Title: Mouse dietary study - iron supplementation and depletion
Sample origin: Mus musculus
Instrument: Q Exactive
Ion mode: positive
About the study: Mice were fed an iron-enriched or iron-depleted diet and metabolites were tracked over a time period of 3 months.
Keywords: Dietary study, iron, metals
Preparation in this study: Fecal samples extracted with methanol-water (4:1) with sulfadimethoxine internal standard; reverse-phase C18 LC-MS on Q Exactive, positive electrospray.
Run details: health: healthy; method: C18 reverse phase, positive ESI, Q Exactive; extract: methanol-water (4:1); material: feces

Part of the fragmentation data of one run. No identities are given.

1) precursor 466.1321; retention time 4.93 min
78.897	11
86.097	17
129.029	13
141.103	12
149.832	12
159.123	15
182.049	17
200.061	16
210.082	15
218.051	28
236.060	201
238.075	21
254.070	370
254.096	13
272.081	32
342.252	12
343.133	348
361.144	999
379.155	309
384.162	27
443.116	44

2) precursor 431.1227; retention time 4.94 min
86.097	13
90.977	101
158.964	72
202.085	18
224.066	999
226.952	74
349.150	158
431.124	49

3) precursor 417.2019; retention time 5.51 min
120.081	18
124.076	19
162.092	13
180.102	232
186.090	16
214.087	32
216.102	23
218.081	73
232.097	48
246.113	44
256.097	17
264.122	15
274.107	302
292.118	999
292.152	21
303.170	128
321.048	14
366.324	14

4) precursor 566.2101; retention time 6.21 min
81.071	27
133.102	22
135.056	16
153.135	19
159.118	21
237.750	17
253.197	31
379.301	24
397.310	100
409.205	176
415.322	136
425.201	20
427.216	999
433.331	160
443.210	22
445.227	894
450.228	27
463.236	84
507.168	89
525.184	448
543.194	522
566.209	31

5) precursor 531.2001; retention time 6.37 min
142.939	999
411.251	410
415.224	11
433.232	22
531.201	842

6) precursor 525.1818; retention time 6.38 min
248.771	13
407.189	27
409.206	158
427.157	23
427.216	663
427.261	10
427.277	13
445.227	999
463.239	51
468.241	19
476.201	32
525.182	383

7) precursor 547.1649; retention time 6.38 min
77.111	15
91.922	19
105.917	12
158.912	17
280.197	13
335.148	12
354.252	16
371.259	16
372.262	28
407.189	15
409.159	20
409.204	86
427.216	335
445.227	368
463.237	26
467.208	15
529.153	130
547.166	999

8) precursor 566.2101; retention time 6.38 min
407.190	16
409.206	120
427.216	695
445.227	999
463.236	62
468.241	22
525.184	621
543.194	646
566.207	30

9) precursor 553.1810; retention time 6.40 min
91.922	10
164.921	999
455.212	14
455.314	124
473.322	17
553.183	145

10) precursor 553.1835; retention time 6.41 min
164.921	999
455.212	17
455.314	223
473.326	38
553.183	138

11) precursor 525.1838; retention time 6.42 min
91.921	33
289.244	23
407.188	30
409.205	216
427.216	719
445.227	999
463.238	76
468.240	43
525.184	461

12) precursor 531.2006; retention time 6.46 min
142.939	988
211.122	22
211.145	24
221.170	22
404.330	23
411.251	385
415.221	36
433.231	32
531.200	999
